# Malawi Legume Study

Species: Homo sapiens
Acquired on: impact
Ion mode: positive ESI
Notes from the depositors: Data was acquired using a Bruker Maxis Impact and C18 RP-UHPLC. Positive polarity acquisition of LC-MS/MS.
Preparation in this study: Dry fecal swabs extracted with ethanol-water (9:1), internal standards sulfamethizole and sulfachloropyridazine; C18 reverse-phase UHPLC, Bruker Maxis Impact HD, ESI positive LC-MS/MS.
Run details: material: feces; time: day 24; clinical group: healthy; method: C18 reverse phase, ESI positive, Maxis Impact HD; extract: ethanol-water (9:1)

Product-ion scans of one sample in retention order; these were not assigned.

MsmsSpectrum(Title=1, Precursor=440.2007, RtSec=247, peaks={
    95.085: 6,
    145.028: 30,
    149.063: 6,
    165.067: 6,
    175.038: 5,
    177.055: 100,
    178.059: 16,
    183.123: 6,
    201.059: 9,
    205.060: 5,
    264.030: 6,
    323.080: 7,
    325.109: 6,
    330.115: 6,
    351.716: 6,
    379.981: 6,
    398.123: 7,
    413.223: 9
})

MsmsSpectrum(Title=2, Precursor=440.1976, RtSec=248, peaks={
    117.031: 5,
    145.029: 10,
    149.061: 6,
    163.109: 3,
    175.040: 3,
    176.983: 3,
    177.055: 100,
    177.187: 3,
    178.056: 6,
    308.068: 8,
    309.074: 4,
    325.104: 3,
    351.092: 7,
    389.184: 3,
    394.449: 3,
    420.337: 3,
    422.162: 6,
    440.202: 4
})

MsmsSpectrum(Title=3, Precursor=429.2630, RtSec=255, peaks={
    104.047: 6,
    166.094: 6,
    196.943: 5,
    210.071: 6,
    220.038: 5,
    309.995: 6,
    325.116: 5,
    338.909: 7,
    343.054: 7,
    344.947: 6,
    358.398: 6,
    359.028: 7,
    373.244: 5,
    408.371: 5,
    409.292: 5,
    412.300: 6,
    417.919: 7,
    429.261: 100
})

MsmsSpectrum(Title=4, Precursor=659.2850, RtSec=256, peaks={
    145.035: 12,
    161.070: 15,
    177.055: 100,
    265.159: 21,
    270.895: 11,
    287.082: 12,
    309.953: 13,
    325.102: 14,
    352.067: 12,
    360.147: 11,
    425.682: 13,
    508.391: 14,
    515.019: 12,
    537.233: 15,
    558.133: 12,
    637.472: 12,
    656.188: 12,
    656.321: 12
})

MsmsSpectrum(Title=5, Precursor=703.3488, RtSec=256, peaks={
    177.054: 17,
    290.956: 10,
    343.172: 11,
    345.143: 13,
    352.145: 13,
    368.208: 10,
    415.179: 11,
    432.132: 12,
    454.184: 13,
    578.251: 35,
    579.260: 16,
    591.311: 9,
    595.545: 12,
    632.224: 10,
    644.017: 19,
    654.619: 9,
    667.125: 10,
    703.340: 100
})

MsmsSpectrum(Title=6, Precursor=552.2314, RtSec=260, peaks={
    99.990: 8,
    238.080: 9,
    269.109: 16,
    361.055: 10,
    395.224: 40,
    413.236: 37,
    414.244: 10,
    431.242: 13,
    435.186: 9,
    449.248: 10,
    491.967: 10,
    493.195: 24,
    511.211: 23,
    512.200: 24,
    527.201: 13,
    529.213: 100,
    530.219: 22,
    531.237: 9
})

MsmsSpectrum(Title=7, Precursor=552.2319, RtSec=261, peaks={
    119.082: 5,
    161.136: 9,
    177.053: 6,
    395.224: 26,
    396.234: 12,
    413.238: 41,
    414.243: 8,
    415.240: 5,
    431.252: 32,
    432.258: 5,
    449.254: 10,
    493.198: 17,
    494.194: 8,
    511.204: 29,
    512.203: 9,
    529.214: 100,
    530.214: 22,
    531.214: 5
})

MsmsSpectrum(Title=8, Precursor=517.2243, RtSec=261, peaks={
    140.068: 13,
    142.939: 100,
    173.132: 9,
    223.064: 8,
    264.171: 10,
    278.134: 9,
    279.040: 9,
    315.286: 15,
    357.278: 12,
    393.348: 9,
    442.796: 9,
    459.175: 11,
    470.948: 9,
    502.207: 9,
    514.252: 11,
    515.297: 22,
    515.336: 15,
    517.218: 60
})

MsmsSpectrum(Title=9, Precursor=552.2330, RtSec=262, peaks={
    175.149: 5,
    251.097: 5,
    319.155: 4,
    395.228: 28,
    396.227: 5,
    413.238: 40,
    414.244: 13,
    431.245: 18,
    432.252: 8,
    449.248: 6,
    493.193: 31,
    494.203: 4,
    511.165: 5,
    511.207: 32,
    512.202: 8,
    529.216: 100,
    530.222: 15,
    531.218: 10
})

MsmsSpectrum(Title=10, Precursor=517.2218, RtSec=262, peaks={
    119.087: 9,
    142.938: 100,
    144.934: 10,
    147.075: 9,
    209.122: 10,
    213.162: 9,
    215.936: 11,
    293.200: 10,
    305.196: 9,
    316.182: 10,
    345.947: 17,
    461.520: 10,
    472.179: 10,
    498.218: 13,
    503.367: 16,
    505.790: 9,
    514.416: 15,
    517.220: 42
})

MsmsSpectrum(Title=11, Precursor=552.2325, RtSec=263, peaks={
    172.946: 4,
    215.180: 5,
    349.072: 4,
    395.230: 20,
    396.226: 4,
    413.238: 35,
    414.241: 9,
    431.256: 15,
    432.253: 6,
    449.267: 4,
    493.193: 41,
    494.204: 7,
    511.205: 27,
    512.214: 12,
    529.215: 100,
    530.218: 20,
    531.220: 9,
    547.226: 6
})

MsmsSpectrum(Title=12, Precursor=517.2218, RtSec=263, peaks={
    104.997: 11,
    142.917: 13,
    142.941: 100,
    209.126: 7,
    267.097: 8,
    313.266: 7,
    328.722: 6,
    332.940: 7,
    357.226: 6,
    369.716: 6,
    372.103: 7,
    399.817: 9,
    449.544: 9,
    470.989: 7,
    482.516: 9,
    500.356: 8,
    514.393: 10,
    517.219: 72
})

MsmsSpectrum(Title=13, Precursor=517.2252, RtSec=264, peaks={
    140.075: 6,
    142.939: 100,
    159.082: 6,
    189.077: 7,
    249.170: 12,
    320.021: 6,
    322.064: 6,
    337.122: 8,
    360.074: 7,
    360.240: 6,
    368.191: 7,
    433.655: 7,
    442.139: 7,
    459.037: 6,
    463.531: 7,
    464.282: 6,
    479.211: 7,
    494.714: 7
})

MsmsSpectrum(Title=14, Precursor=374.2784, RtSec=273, peaks={
    145.102: 5,
    159.117: 4,
    173.132: 3,
    185.135: 5,
    197.134: 3,
    199.150: 6,
    211.151: 3,
    213.164: 5,
    227.183: 6,
    239.180: 9,
    245.156: 8,
    254.205: 6,
    273.187: 5,
    337.256: 6,
    355.265: 100,
    356.268: 35,
    357.272: 4,
    374.278: 7
})

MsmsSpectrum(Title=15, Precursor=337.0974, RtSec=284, peaks={
    95.013: 70,
    99.988: 65,
    173.124: 67,
    179.946: 72,
    180.105: 67,
    184.878: 56,
    206.059: 70,
    218.055: 79,
    255.162: 67,
    258.064: 65,
    272.087: 60,
    298.174: 70,
    305.847: 65,
    308.914: 63,
    312.926: 79,
    316.142: 98,
    329.124: 65,
    335.210: 100
})

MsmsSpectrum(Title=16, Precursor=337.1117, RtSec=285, peaks={
    124.074: 9,
    160.080: 7,
    170.982: 8,
    180.113: 6,
    187.135: 9,
    198.944: 9,
    209.140: 9,
    228.091: 9,
    234.873: 8,
    268.972: 7,
    272.141: 7,
    278.915: 7,
    287.357: 6,
    296.060: 9,
    308.081: 7,
    318.169: 8,
    322.124: 7,
    337.107: 100
})

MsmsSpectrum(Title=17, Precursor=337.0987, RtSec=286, peaks={
    99.989: 88,
    124.075: 83,
    152.940: 71,
    179.003: 66,
    185.044: 54,
    229.168: 71,
    235.073: 54,
    247.090: 66,
    249.060: 56,
    256.905: 56,
    275.145: 66,
    279.917: 59,
    286.863: 66,
    303.177: 71,
    306.021: 61,
    307.131: 100,
    320.932: 68,
    335.217: 95
})

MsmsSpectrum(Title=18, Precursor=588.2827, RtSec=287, peaks={
    85.024: 10,
    133.935: 9,
    180.101: 15,
    244.126: 8,
    244.967: 8,
    286.070: 11,
    299.129: 11,
    303.169: 9,
    343.166: 100,
    344.178: 25,
    348.209: 11,
    379.277: 8,
    392.225: 8,
    394.217: 9,
    423.819: 8,
    429.686: 11,
    466.226: 8,
    537.566: 8
})

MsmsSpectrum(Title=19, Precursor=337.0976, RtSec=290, peaks={
    95.085: 58,
    118.919: 84,
    174.989: 58,
    178.125: 58,
    180.105: 50,
    194.989: 55,
    200.039: 55,
    215.926: 100,
    226.905: 66,
    246.132: 84,
    249.180: 53,
    254.992: 61,
    263.094: 63,
    292.079: 53,
    294.096: 45,
    302.890: 55,
    323.022: 74,
    333.157: 87
})

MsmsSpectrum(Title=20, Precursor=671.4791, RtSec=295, peaks={
    273.142: 3,
    319.195: 6,
    337.207: 16,
    355.218: 22,
    356.224: 4,
    373.229: 100,
    374.233: 18,
    375.236: 2,
    391.235: 4,
    396.241: 3,
    671.479: 55
})

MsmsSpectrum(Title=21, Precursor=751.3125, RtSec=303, peaks={
    131.081: 9,
    192.140: 9,
    207.022: 8,
    242.099: 9,
    267.160: 8,
    359.051: 9,
    437.197: 100,
    438.192: 38,
    472.687: 8,
    487.425: 9,
    487.804: 8,
    559.247: 9,
    589.394: 10,
    622.671: 10,
    688.282: 11,
    700.453: 10,
    731.879: 8,
    734.094: 8
})

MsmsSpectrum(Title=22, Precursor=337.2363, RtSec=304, peaks={
    135.079: 7,
    149.060: 5,
    179.982: 9,
    218.945: 6,
    235.106: 5,
    243.156: 5,
    256.906: 5,
    275.129: 6,
    281.958: 8,
    288.896: 7,
    293.149: 5,
    296.961: 6,
    303.747: 11,
    310.036: 6,
    312.106: 7,
    331.775: 9,
    332.119: 5,
    337.238: 100
})

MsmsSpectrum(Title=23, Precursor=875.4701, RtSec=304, peaks={
    181.070: 4,
    206.933: 4,
    230.934: 4,
    261.129: 4,
    286.218: 5,
    384.014: 4,
    394.108: 4,
    400.846: 4,
    437.195: 8,
    461.784: 4,
    538.284: 5,
    563.132: 6,
    573.558: 4,
    575.493: 5,
    720.325: 6,
    816.271: 4,
    871.461: 5,
    875.477: 100
})

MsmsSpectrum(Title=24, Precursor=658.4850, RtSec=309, peaks={
    117.022: 12,
    117.092: 50,
    127.018: 12,
    159.143: 9,
    175.133: 100,
    176.137: 10,
    233.174: 28,
    244.073: 10,
    291.151: 11,
    291.225: 15,
    357.287: 10,
    368.790: 10,
    407.315: 10,
    566.800: 11,
    576.079: 10,
    578.616: 10,
    629.315: 10,
    658.490: 13
})

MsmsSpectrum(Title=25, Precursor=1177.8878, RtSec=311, peaks={
    175.149: 3,
    189.165: 2,
    215.179: 2,
    275.202: 2,
    339.269: 3,
    357.280: 100,
    358.284: 24,
    359.287: 2,
    375.291: 10,
    376.294: 3,
    785.593: 36,
    786.595: 18,
    787.603: 4
})

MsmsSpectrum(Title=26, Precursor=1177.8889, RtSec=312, peaks={
    161.134: 2,
    181.122: 2,
    215.184: 3,
    257.224: 3,
    261.188: 4,
    275.193: 3,
    321.255: 3,
    339.270: 5,
    357.280: 100,
    358.284: 23,
    359.288: 4,
    360.292: 2,
    375.290: 9,
    376.298: 4,
    393.301: 4,
    785.592: 28,
    786.595: 12,
    787.605: 7
})

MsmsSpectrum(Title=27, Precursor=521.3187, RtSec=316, peaks={
    93.069: 9,
    121.106: 8,
    170.089: 9,
    248.117: 9,
    260.131: 10,
    341.304: 9,
    364.196: 9,
    366.136: 9,
    457.304: 36,
    458.306: 20,
    459.351: 21,
    473.279: 9,
    474.201: 9,
    475.303: 25,
    476.311: 14,
    485.250: 10,
    509.237: 9,
    521.316: 100
})

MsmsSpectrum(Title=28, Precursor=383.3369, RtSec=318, peaks={
    135.114: 37,
    145.106: 43,
    149.135: 41,
    151.116: 38,
    161.132: 62,
    175.152: 34,
    187.134: 41,
    201.169: 40,
    215.188: 45,
    219.154: 37,
    241.193: 42,
    255.211: 100,
    294.110: 32,
    308.888: 33,
    339.230: 33,
    365.315: 35,
    375.242: 42,
    381.242: 51
})

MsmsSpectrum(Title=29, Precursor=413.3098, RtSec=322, peaks={
    113.059: 18,
    119.084: 10,
    131.066: 15,
    133.066: 100,
    159.078: 10,
    201.040: 9,
    281.141: 12,
    321.006: 12,
    335.153: 9,
    373.146: 9,
    374.176: 9,
    375.031: 9,
    389.265: 9,
    393.782: 11,
    394.912: 10,
    396.289: 12,
    398.331: 9,
    413.312: 13
})

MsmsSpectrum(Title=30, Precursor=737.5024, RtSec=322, peaks={
    184.074: 14,
    352.255: 9,
    378.677: 8,
    385.154: 8,
    405.034: 8,
    475.417: 10,
    505.934: 8,
    521.997: 9,
    535.343: 8,
    617.758: 12,
    635.587: 8,
    654.994: 10,
    656.493: 8,
    671.215: 8,
    683.476: 12,
    735.011: 9,
    735.568: 10,
    737.506: 100
})

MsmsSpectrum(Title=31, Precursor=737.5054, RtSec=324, peaks={
    84.081: 3,
    247.022: 4,
    247.831: 3,
    302.165: 3,
    363.046: 2,
    412.221: 3,
    412.287: 3,
    415.211: 2,
    473.875: 2,
    565.332: 3,
    653.668: 2,
    656.173: 3,
    658.557: 3,
    669.519: 2,
    692.123: 3,
    715.505: 3,
    735.405: 3,
    737.504: 100
})

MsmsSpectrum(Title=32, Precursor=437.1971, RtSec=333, peaks={
    81.073: 10,
    135.119: 9,
    136.931: 9,
    142.028: 8,
    229.126: 8,
    258.907: 11,
    268.263: 11,
    299.259: 100,
    300.256: 15,
    323.382: 9,
    326.153: 9,
    368.896: 11,
    369.123: 14,
    379.239: 8,
    395.027: 11,
    403.005: 11,
    422.260: 17,
    435.203: 8
})

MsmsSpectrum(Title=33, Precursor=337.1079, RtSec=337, peaks={
    147.003: 4,
    161.067: 8,
    163.072: 6,
    180.107: 4,
    189.139: 4,
    197.089: 5,
    210.091: 4,
    256.950: 6,
    258.842: 5,
    279.161: 7,
    289.025: 7,
    295.899: 4,
    315.206: 6,
    317.180: 10,
    327.658: 8,
    331.185: 4,
    335.188: 7,
    337.106: 100
})

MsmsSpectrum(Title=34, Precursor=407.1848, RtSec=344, peaks={
    104.107: 4,
    105.065: 6,
    130.084: 4,
    142.957: 6,
    193.096: 4,
    197.077: 4,
    211.102: 5,
    228.986: 6,
    235.112: 4,
    287.050: 4,
    324.102: 6,
    339.231: 4,
    341.017: 5,
    374.063: 5,
    375.126: 8,
    376.030: 6,
    400.012: 4,
    407.186: 100
})

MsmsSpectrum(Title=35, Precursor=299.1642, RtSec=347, peaks={
    123.117: 7,
    190.120: 9,
    202.981: 9,
    215.022: 6,
    221.191: 5,
    222.054: 6,
    239.205: 6,
    250.948: 8,
    253.256: 8,
    254.127: 8,
    255.082: 5,
    255.298: 5,
    258.154: 5,
    270.279: 6,
    275.155: 5,
    282.282: 27,
    283.033: 6,
    299.163: 100
})

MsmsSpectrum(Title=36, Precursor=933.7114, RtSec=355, peaks={
    319.196: 6,
    320.202: 3,
    337.207: 34,
    338.211: 6,
    343.224: 7,
    355.218: 80,
    356.221: 15,
    373.228: 4,
    635.458: 100,
    636.462: 39,
    637.468: 7,
    638.457: 2,
    639.451: 3
})

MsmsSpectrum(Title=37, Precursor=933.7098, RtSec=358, peaks={
    243.092: 5,
    261.103: 4,
    319.194: 6,
    337.207: 42,
    338.212: 6,
    343.222: 7,
    355.218: 69,
    356.219: 13,
    357.224: 3,
    373.228: 6,
    635.354: 2,
    635.457: 100,
    636.460: 39,
    637.461: 12
})

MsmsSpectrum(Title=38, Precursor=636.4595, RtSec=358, peaks={
    243.093: 6,
    261.103: 18,
    319.197: 11,
    320.203: 3,
    321.242: 2,
    337.109: 2,
    337.207: 69,
    338.213: 13,
    339.203: 4,
    343.224: 4,
    355.218: 100,
    356.222: 21,
    357.223: 4,
    373.229: 10,
    374.232: 2,
    378.231: 2,
    633.467: 2,
    636.464: 31
})

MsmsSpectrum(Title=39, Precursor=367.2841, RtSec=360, peaks={
    88.898: 5,
    177.006: 3,
    184.072: 4,
    216.065: 3,
    221.147: 4,
    235.124: 5,
    277.089: 3,
    277.182: 4,
    311.201: 5,
    321.327: 3,
    324.951: 3,
    337.220: 5,
    338.217: 4,
    353.705: 4,
    364.951: 5,
    365.124: 7,
    365.215: 4,
    367.285: 100
})

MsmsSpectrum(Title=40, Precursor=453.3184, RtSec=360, peaks={
    109.101: 4,
    195.171: 3,
    216.062: 10,
    235.115: 4,
    282.284: 16,
    285.254: 4,
    313.199: 5,
    313.275: 100,
    314.278: 27,
    315.285: 4,
    337.210: 6,
    357.047: 5,
    390.016: 4,
    393.249: 10,
    436.283: 25,
    437.292: 7,
    444.235: 4,
    453.322: 11
})

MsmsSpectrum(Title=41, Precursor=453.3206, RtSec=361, peaks={
    125.135: 4,
    129.069: 4,
    158.066: 4,
    205.818: 4,
    216.075: 3,
    282.282: 22,
    285.253: 4,
    313.277: 100,
    313.315: 3,
    314.276: 20,
    341.918: 3,
    359.251: 3,
    387.037: 3,
    393.240: 4,
    398.168: 5,
    398.258: 3,
    436.278: 29,
    451.302: 4
})

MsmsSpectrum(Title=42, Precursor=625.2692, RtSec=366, peaks={
    186.963: 4,
    204.977: 3,
    245.939: 4,
    267.943: 3,
    268.928: 3,
    288.929: 2,
    289.943: 3,
    291.939: 3,
    351.964: 3,
    393.973: 6,
    455.986: 2,
    475.993: 3,
    477.994: 3,
    540.005: 10,
    558.020: 6,
    622.032: 100,
    623.034: 24,
    625.260: 3
})

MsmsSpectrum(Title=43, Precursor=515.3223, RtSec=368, peaks={
    86.098: 2,
    104.106: 10,
    136.006: 2,
    140.074: 3,
    242.292: 2,
    313.273: 4,
    373.195: 2,
    384.202: 2,
    401.106: 2,
    418.255: 2,
    438.895: 2,
    453.471: 2,
    459.247: 14,
    460.257: 2,
    512.313: 2,
    513.322: 2,
    513.819: 6,
    515.320: 100
})

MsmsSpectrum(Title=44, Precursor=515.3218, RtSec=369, peaks={
    104.105: 30,
    146.982: 10,
    181.099: 5,
    184.074: 11,
    202.963: 5,
    221.018: 7,
    306.193: 5,
    313.273: 17,
    351.065: 7,
    369.215: 5,
    375.157: 5,
    459.249: 35,
    460.255: 8,
    512.402: 7,
    512.496: 6,
    512.816: 7,
    513.305: 5,
    515.320: 100
})

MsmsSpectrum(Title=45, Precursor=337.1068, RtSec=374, peaks={
    95.042: 4,
    109.104: 5,
    137.121: 5,
    141.129: 6,
    166.067: 4,
    168.906: 5,
    174.128: 5,
    184.087: 9,
    220.124: 6,
    243.075: 5,
    259.135: 6,
    289.164: 7,
    296.253: 6,
    312.106: 5,
    315.112: 6,
    335.186: 5,
    335.257: 5,
    337.108: 100
})

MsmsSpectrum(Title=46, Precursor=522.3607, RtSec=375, peaks={
    86.021: 7,
    104.106: 9,
    184.073: 100,
    185.081: 7,
    199.046: 7,
    260.126: 7,
    267.263: 7,
    271.284: 8,
    272.974: 8,
    306.091: 6,
    306.983: 8,
    327.274: 9,
    339.291: 7,
    341.307: 18,
    374.089: 7,
    501.366: 6,
    519.329: 20,
    522.363: 83
})

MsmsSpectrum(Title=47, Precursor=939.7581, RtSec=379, peaks={
    321.213: 11,
    322.214: 2,
    339.223: 44,
    340.225: 7,
    345.241: 10,
    357.233: 51,
    358.236: 10,
    375.243: 21,
    376.247: 4,
    639.490: 100,
    640.493: 40,
    641.497: 8,
    643.484: 2
})

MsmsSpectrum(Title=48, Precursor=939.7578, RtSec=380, peaks={
    321.213: 8,
    322.216: 2,
    339.223: 39,
    340.225: 7,
    345.240: 5,
    357.233: 50,
    358.234: 10,
    359.237: 2,
    375.243: 25,
    376.246: 4,
    639.490: 100,
    640.493: 40,
    641.500: 11,
    642.480: 2
})

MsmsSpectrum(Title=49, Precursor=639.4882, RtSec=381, peaks={
    139.110: 4,
    142.062: 4,
    321.212: 21,
    322.217: 4,
    337.138: 6,
    339.224: 100,
    340.228: 20,
    357.234: 66,
    358.235: 12,
    359.228: 5,
    375.244: 47,
    376.252: 17,
    415.249: 4,
    479.240: 7,
    490.220: 4,
    559.961: 5,
    636.310: 5,
    639.490: 86
})

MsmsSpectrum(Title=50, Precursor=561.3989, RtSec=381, peaks={
    145.988: 3,
    149.059: 3,
    153.095: 3,
    208.959: 2,
    232.261: 3,
    255.158: 2,
    266.067: 2,
    357.233: 3,
    367.206: 4,
    405.273: 3,
    436.012: 2,
    471.553: 3,
    477.232: 2,
    506.358: 3,
    515.088: 3,
    518.088: 2,
    542.023: 3,
    561.400: 100
})

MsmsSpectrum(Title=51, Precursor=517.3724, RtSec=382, peaks={
    184.034: 3,
    184.073: 34,
    193.003: 3,
    253.073: 3,
    271.097: 3,
    272.952: 3,
    337.204: 3,
    338.724: 4,
    339.300: 4,
    347.192: 3,
    353.066: 3,
    393.086: 4,
    421.464: 4,
    461.284: 3,
    462.536: 4,
    491.230: 4,
    500.032: 3,
    517.374: 100
})

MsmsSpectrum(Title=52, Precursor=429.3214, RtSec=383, peaks={
    137.130: 2,
    154.938: 3,
    166.093: 2,
    205.135: 3,
    217.240: 3,
    226.952: 4,
    240.150: 2,
    281.117: 3,
    303.186: 3,
    335.162: 2,
    343.986: 3,
    359.238: 2,
    417.255: 3,
    426.365: 4,
    427.215: 5,
    427.323: 4,
    427.362: 3,
    429.322: 100
})

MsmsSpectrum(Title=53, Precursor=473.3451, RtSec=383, peaks={
    83.087: 12,
    95.085: 7,
    99.076: 6,
    117.092: 27,
    120.990: 6,
    165.962: 9,
    190.960: 7,
    192.063: 7,
    281.140: 7,
    299.259: 12,
    301.008: 7,
    388.055: 11,
    391.089: 7,
    393.225: 6,
    425.909: 7,
    432.231: 6,
    449.286: 7,
    473.344: 100
})

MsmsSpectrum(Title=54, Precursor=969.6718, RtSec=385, peaks={
    120.081: 6,
    135.078: 7,
    161.007: 7,
    216.098: 6,
    257.029: 6,
    267.275: 9,
    323.103: 6,
    393.306: 7,
    567.177: 6,
    584.374: 6,
    588.205: 7,
    589.396: 7,
    660.103: 6,
    802.873: 7,
    815.887: 6,
    893.471: 7,
    932.145: 9,
    969.677: 100
})

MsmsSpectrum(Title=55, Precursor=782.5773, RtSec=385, peaks={
    115.982: 5,
    184.075: 100,
    186.078: 6,
    326.317: 4,
    347.137: 7,
    368.900: 4,
    431.189: 4,
    483.518: 4,
    538.536: 4,
    575.775: 5,
    625.379: 7,
    638.543: 7,
    699.009: 4,
    714.723: 4,
    741.075: 5,
    761.507: 5,
    780.556: 4,
    782.576: 34
})

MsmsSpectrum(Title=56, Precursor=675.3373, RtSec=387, peaks={
    110.033: 9,
    159.005: 10,
    165.054: 9,
    173.026: 24,
    207.007: 35,
    281.040: 12,
    283.004: 9,
    299.052: 10,
    312.291: 14,
    317.062: 100,
    317.841: 12,
    318.066: 17,
    375.246: 10,
    478.690: 10,
    518.224: 14,
    520.505: 9,
    536.505: 14,
    538.542: 12
})

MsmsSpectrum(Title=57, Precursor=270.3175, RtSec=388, peaks={
    85.104: 7,
    93.066: 6,
    147.095: 6,
    155.974: 5,
    190.027: 5,
    204.848: 4,
    208.988: 4,
    215.188: 5,
    248.093: 5,
    251.165: 6,
    251.214: 5,
    254.258: 8,
    270.319: 100
})

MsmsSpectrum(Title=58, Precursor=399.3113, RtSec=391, peaks={
    85.028: 11,
    116.968: 9,
    133.082: 8,
    178.995: 10,
    184.079: 15,
    205.201: 8,
    214.893: 10,
    236.977: 9,
    256.216: 8,
    298.696: 8,
    311.324: 11,
    317.193: 11,
    328.255: 12,
    341.256: 9,
    377.017: 9,
    379.796: 17,
    383.336: 7,
    399.313: 100
})

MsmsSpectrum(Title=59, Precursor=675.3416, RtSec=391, peaks={
    109.029: 10,
    140.995: 16,
    170.999: 11,
    173.015: 8,
    177.059: 8,
    184.070: 46,
    194.946: 12,
    204.086: 14,
    204.907: 8,
    207.004: 32,
    239.048: 10,
    281.040: 12,
    313.278: 10,
    317.006: 12,
    317.066: 100,
    355.086: 8,
    600.019: 8,
    643.006: 9
})

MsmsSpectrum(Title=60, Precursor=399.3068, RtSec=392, peaks={
    125.060: 9,
    148.101: 10,
    154.939: 9,
    177.990: 7,
    189.096: 8,
    215.109: 10,
    256.001: 8,
    285.909: 7,
    348.808: 7,
    356.190: 8,
    367.262: 8,
    376.833: 8,
    380.277: 9,
    382.005: 7,
    383.331: 10,
    397.299: 7,
    397.338: 10,
    399.312: 100
})

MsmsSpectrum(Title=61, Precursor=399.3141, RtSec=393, peaks={
    133.966: 29,
    142.017: 35,
    163.006: 32,
    184.069: 28,
    215.022: 28,
    231.099: 40,
    256.949: 45,
    265.252: 29,
    270.881: 29,
    343.222: 40,
    355.104: 32,
    369.047: 41,
    376.994: 32,
    380.352: 29,
    380.767: 38,
    383.331: 100,
    385.134: 46,
    397.356: 34
})

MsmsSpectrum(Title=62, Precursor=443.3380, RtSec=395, peaks={
    121.099: 11,
    189.113: 5,
    191.097: 5,
    195.174: 5,
    217.150: 7,
    263.249: 5,
    322.076: 6,
    322.110: 5,
    335.225: 6,
    353.063: 5,
    363.314: 6,
    394.950: 5,
    401.223: 6,
    423.374: 7,
    424.370: 6,
    441.289: 6,
    441.335: 5,
    443.341: 100
})

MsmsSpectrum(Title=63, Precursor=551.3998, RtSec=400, peaks={
    83.087: 3,
    112.029: 5,
    131.001: 6,
    133.085: 7,
    149.014: 6,
    167.023: 5,
    197.116: 10,
    206.130: 5,
    243.145: 5,
    319.196: 7,
    337.208: 24,
    338.207: 3,
    355.213: 3,
    374.260: 100,
    374.763: 47,
    375.267: 18,
    375.773: 6,
    551.394: 5
})

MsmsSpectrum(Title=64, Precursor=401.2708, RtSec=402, peaks={
    90.094: 5,
    95.071: 5,
    111.115: 5,
    115.967: 6,
    135.935: 4,
    194.999: 5,
    201.160: 5,
    210.965: 8,
    240.735: 4,
    258.945: 9,
    279.990: 5,
    290.220: 5,
    317.206: 7,
    361.211: 5,
    399.226: 7,
    399.265: 10,
    399.310: 100,
    401.266: 18
})

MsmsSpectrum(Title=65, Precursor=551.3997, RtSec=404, peaks={
    131.001: 4,
    149.011: 7,
    197.120: 6,
    206.124: 8,
    243.147: 3,
    263.240: 3,
    319.197: 8,
    337.207: 29,
    338.214: 8,
    355.214: 4,
    374.260: 100,
    374.762: 36,
    375.263: 15,
    375.766: 4,
    393.231: 3,
    394.773: 3,
    395.274: 6,
    551.394: 7
})

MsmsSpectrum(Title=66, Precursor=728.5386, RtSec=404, peaks={
    131.003: 3,
    149.012: 2,
    197.122: 4,
    243.147: 3,
    319.200: 3,
    337.208: 12,
    338.213: 2,
    374.261: 42,
    374.763: 21,
    375.263: 6,
    377.269: 100,
    378.273: 19,
    551.399: 16,
    551.903: 12,
    552.409: 4,
    552.903: 2
})

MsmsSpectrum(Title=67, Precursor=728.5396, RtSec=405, peaks={
    197.124: 2,
    319.196: 3,
    337.207: 9,
    337.274: 2,
    374.261: 39,
    374.762: 15,
    375.264: 4,
    377.268: 100,
    378.273: 15,
    551.399: 18,
    551.904: 14,
    552.403: 5,
    552.903: 2
})

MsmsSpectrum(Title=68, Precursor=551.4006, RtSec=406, peaks={
    97.080: 12,
    104.113: 12,
    184.076: 10,
    196.119: 14,
    206.129: 19,
    243.135: 11,
    281.136: 10,
    337.201: 45,
    338.213: 16,
    339.213: 11,
    372.204: 16,
    374.258: 100,
    374.763: 87,
    375.263: 22,
    375.764: 10,
    376.256: 9,
    437.171: 11,
    533.346: 11
})

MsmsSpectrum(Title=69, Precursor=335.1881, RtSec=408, peaks={
    83.084: 55,
    89.058: 67,
    121.056: 71,
    125.019: 55,
    140.003: 50,
    150.066: 62,
    158.928: 45,
    165.161: 67,
    169.015: 43,
    169.871: 45,
    186.989: 62,
    193.000: 52,
    233.039: 86,
    245.104: 45,
    267.943: 55,
    286.127: 48,
    297.937: 100,
    333.155: 74
})

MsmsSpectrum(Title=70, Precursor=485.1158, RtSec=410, peaks={
    130.837: 8,
    184.072: 7,
    221.118: 7,
    299.262: 20,
    300.230: 8,
    313.275: 17,
    327.130: 7,
    341.277: 8,
    341.308: 12,
    371.778: 7,
    414.874: 7,
    423.250: 7,
    427.234: 8,
    464.313: 9,
    482.321: 10,
    482.377: 18,
    483.325: 21,
    485.111: 100
})

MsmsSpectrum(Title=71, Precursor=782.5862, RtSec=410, peaks={
    98.986: 3,
    118.085: 2,
    125.002: 6,
    184.075: 100,
    185.076: 4,
    186.074: 3,
    225.044: 2,
    264.273: 5,
    357.096: 2,
    473.032: 2,
    523.348: 2,
    566.558: 2,
    581.046: 2,
    616.887: 3,
    646.936: 2,
    706.916: 2,
    717.375: 3,
    782.577: 16
})

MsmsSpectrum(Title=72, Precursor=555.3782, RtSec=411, peaks={
    116.858: 14,
    142.965: 21,
    158.931: 15,
    163.076: 14,
    165.062: 14,
    212.917: 14,
    253.995: 12,
    275.108: 12,
    287.197: 14,
    347.210: 16,
    366.869: 21,
    372.803: 17,
    376.141: 13,
    393.228: 12,
    462.091: 16,
    534.395: 15,
    553.365: 25,
    555.381: 100
})

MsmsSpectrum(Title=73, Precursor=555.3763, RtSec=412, peaks={
    83.086: 21,
    88.039: 30,
    124.932: 24,
    177.006: 21,
    185.075: 28,
    201.103: 21,
    222.974: 23,
    251.186: 25,
    287.021: 28,
    306.356: 22,
    369.328: 39,
    382.344: 21,
    388.023: 26,
    451.233: 23,
    508.058: 23,
    542.420: 23,
    545.156: 24,
    555.370: 100
})

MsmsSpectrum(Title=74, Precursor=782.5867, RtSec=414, peaks={
    97.029: 2,
    104.105: 3,
    125.001: 4,
    184.075: 100,
    185.079: 8,
    186.078: 2,
    225.097: 2,
    260.960: 3,
    264.267: 3,
    304.902: 2,
    520.299: 2,
    569.230: 2,
    776.440: 2,
    782.579: 18
})
